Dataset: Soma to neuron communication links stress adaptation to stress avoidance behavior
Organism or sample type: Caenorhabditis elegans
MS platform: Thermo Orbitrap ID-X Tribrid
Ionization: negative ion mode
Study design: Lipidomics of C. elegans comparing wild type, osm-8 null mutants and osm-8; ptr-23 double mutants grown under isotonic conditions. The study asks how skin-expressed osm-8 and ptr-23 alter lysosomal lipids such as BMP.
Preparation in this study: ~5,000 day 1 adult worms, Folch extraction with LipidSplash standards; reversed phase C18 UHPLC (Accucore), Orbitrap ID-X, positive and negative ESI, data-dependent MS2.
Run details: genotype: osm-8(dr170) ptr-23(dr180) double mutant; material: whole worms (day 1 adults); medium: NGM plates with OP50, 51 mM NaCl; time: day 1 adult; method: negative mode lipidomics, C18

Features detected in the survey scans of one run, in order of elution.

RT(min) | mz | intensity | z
18.14 | 431.2646 | 4.5e4 | -
18.14 | 299.2015 | 4.5e4 | -
18.14 | 473.2020 | 4.5e4 | -
18.14 | 453.2340 | 4.3e4 | -
18.14 | 591.3021 | 4.2e4 | -
18.17 | 736.6457 | 2.4e5 | 1
18.17 | 882.6192 | 2.1e5 | 1
18.17 | 663.5567 | 1.9e5 | -
18.17 | 730.6349 | 1.3e5 | -
18.17 | 468.2814 | 5.4e4 | -
18.17 | 383.2072 | 5.2e4 | -
18.17 | 349.1864 | 4.5e4 | -
18.17 | 415.1606 | 4.4e4 | -
18.17 | 441.2492 | 4.4e4 | -
18.19 | 644.5753 | 2.4e5 | -
18.19 | 770.6059 | 1.2e5 | 1
18.19 | 315.1085 | 7.1e4 | -
18.19 | 403.1606 | 4.8e4 | -
18.22 | 856.4226 | 2.9e5 | -
18.22 | 894.3686 | 2.5e5 | -
18.22 | 1028.7672 | 1.2e5 | -
18.22 | 470.1876 | 4.8e4 | -
18.22 | 466.1926 | 4.6e4 | -
18.22 | 397.3319 | 4.2e4 | -
18.24 | 447.2597 | 5.2e4 | -
18.27 | 726.6243 | 3.5e5 | 1
18.27 | 906.8479 | 2.7e5 | 1
18.27 | 369.2644 | 8.2e4 | -
18.27 | 301.2171 | 7.7e4 | -
18.27 | 481.2287 | 7.6e4 | -
18.27 | 369.1552 | 6.3e4 | -
18.27 | 369.1915 | 5.6e4 | -
18.27 | 270.2518 | 5.3e4 | -
18.27 | 292.0249 | 4.2e4 | -
18.30 | 714.6526 | 3.7e5 | -
18.30 | 742.6193 | 2.3e5 | -
18.30 | 739.6206 | 2.1e5 | 1
18.30 | 780.5813 | 2.1e5 | -
18.30 | 874.6348 | 2.0e5 | -
18.30 | 740.6401 | 1.6e5 | -
18.30 | 738.6247 | 1.5e5 | -
18.30 | 623.5726 | 8.7e4 | -
18.30 | 299.0060 | 8.2e4 | -
18.30 | 471.2597 | 7.1e4 | -
18.30 | 416.0216 | 6.9e4 | -
18.30 | 875.7212 | 6.7e4 | -
18.30 | 311.1136 | 6.5e4 | -
18.30 | 339.1809 | 6.0e4 | -
18.30 | 358.1949 | 5.7e4 | -
18.30 | 809.6019 | 5.7e4 | -
18.30 | 441.3219 | 4.9e4 | -
18.30 | 353.2694 | 4.8e4 | -
18.32 | 724.6089 | 8.8e4 | -
18.32 | 656.5751 | 8.5e4 | -
18.32 | 501.2702 | 7.3e4 | -
18.32 | 827.6355 | 6.7e4 | -
18.32 | 305.1241 | 5.7e4 | -
18.32 | 455.2648 | 5.4e4 | -
18.32 | 339.2538 | 5.0e4 | -
18.32 | 515.2495 | 4.5e4 | -
18.35 | 824.6602 | 3.1e5 | 1
18.35 | 781.6555 | 2.8e5 | -
18.35 | 758.5783 | 1.2e5 | 1
18.35 | 728.5594 | 8.3e4 | -
18.37 | 887.7212 | 2.7e5 | 1
18.37 | 840.6907 | 2.3e5 | 1
18.37 | 982.7162 | 2.0e5 | -
18.37 | 903.6878 | 1.6e5 | -
18.40 | 708.6142 | 1.3e5 | -
18.40 | 689.5713 | 1.2e5 | -
18.40 | 313.2020 | 4.6e4 | -
18.42 | 826.6324 | 1.2e5 | -
18.45 | 932.7401 | 2.6e5 | 1
18.45 | 1016.7678 | 7.0e4 | -
18.47 | 966.7518 | 1.2e5 | 1
18.50 | 785.6535 | 7.0e4 | -
18.50 | 758.4702 | 4.7e4 | 2
18.50 | 505.2289 | 4.5e4 | -
18.50 | 403.2698 | 4.2e4 | -
18.52 | 712.6464 | 2.4e5 | -
18.52 | 771.4782 | 1.8e5 | 2
18.52 | 355.2123 | 5.8e4 | -
18.52 | 261.0978 | 5.7e4 | -
18.52 | 992.7673 | 5.7e4 | 1
18.52 | 425.3269 | 5.3e4 | -
18.52 | 274.1376 | 4.9e4 | -
18.52 | 427.2334 | 4.8e4 | -
18.52 | 273.1707 | 4.8e4 | -
18.52 | 271.9403 | 4.5e4 | -
18.55 | 707.5827 | 2.7e5 | 1
18.55 | 876.6476 | 2.4e5 | -
18.55 | 289.1656 | 8.1e4 | -
18.55 | 465.2339 | 8.1e4 | -
18.55 | 311.1500 | 7.8e4 | -
18.55 | 283.2278 | 7.0e4 | -
18.55 | 949.7580 | 6.9e4 | -
18.55 | 547.3122 | 6.6e4 | -
18.55 | 353.1965 | 6.2e4 | -
18.55 | 367.2850 | 6.0e4 | -
18.55 | 473.2747 | 5.8e4 | -
